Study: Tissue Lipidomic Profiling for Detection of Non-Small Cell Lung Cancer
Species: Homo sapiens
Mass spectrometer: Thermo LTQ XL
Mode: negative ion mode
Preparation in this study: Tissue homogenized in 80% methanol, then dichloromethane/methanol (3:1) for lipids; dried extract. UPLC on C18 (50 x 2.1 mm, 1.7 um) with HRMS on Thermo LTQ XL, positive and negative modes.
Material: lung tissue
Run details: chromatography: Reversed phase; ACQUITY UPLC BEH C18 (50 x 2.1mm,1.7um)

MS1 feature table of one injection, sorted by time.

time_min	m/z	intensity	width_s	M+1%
6.06	193.6359	1.1e5	22	-
6.07	864.5406	2.9e5	10	49
6.07	534.4889	1.8e5	14	-
6.07	928.5930	1.6e5	16	71
6.07	197.0460	1.4e5	35	-
6.07	774.4763	1.2e5	14	-
6.07	185.0348	9.0e4	31	-
6.09	767.5424	2.4e5	10	-
6.09	619.5061	2.3e5	16	60
6.09	219.0416	1.7e5	40	-
6.09	818.5333	1.4e5	13	-
6.09	143.0238	1.1e5	10	-
6.09	158.9743	1.1e5	13	-
6.09	816.5269	9.2e4	12	-
6.09	207.0502	9.1e4	76	-
6.09	546.4472	7.7e4	9	-
6.11	736.4932	3.9e5	16	58
6.11	894.5476	3.6e5	16	46
6.11	860.6094	2.1e5	12	-
6.11	674.5146	1.8e5	11	-
6.11	161.0093	1.1e5	10	-
6.11	209.0660	1.1e5	10	-
6.11	798.5728	8.4e4	10	-
6.11	115.9193	7.9e4	17	-
6.11	163.0026	5.6e4	22	-
6.15	773.5771	5.3e5	14	-
6.15	773.5906	3.4e5	18	-
6.15	944.5888	1.7e5	13	-
6.15	176.0455	7.1e4	27	-
6.15	115.0386	6.1e4	11	-
6.15	192.0303	5.7e4	7	-
6.18	847.5336	4.5e5	13	46
6.18	791.4883	4.3e5	13	44
6.18	783.5154	4.0e5	12	-
6.18	735.5114	1.5e5	13	-
6.18	160.0142	1.1e5	20	-
6.18	109.9982	9.4e4	25	-
6.18	169.0860	8.9e4	52	-
6.18	234.0664	8.3e4	24	-
6.18	194.1375	6.4e4	12	-
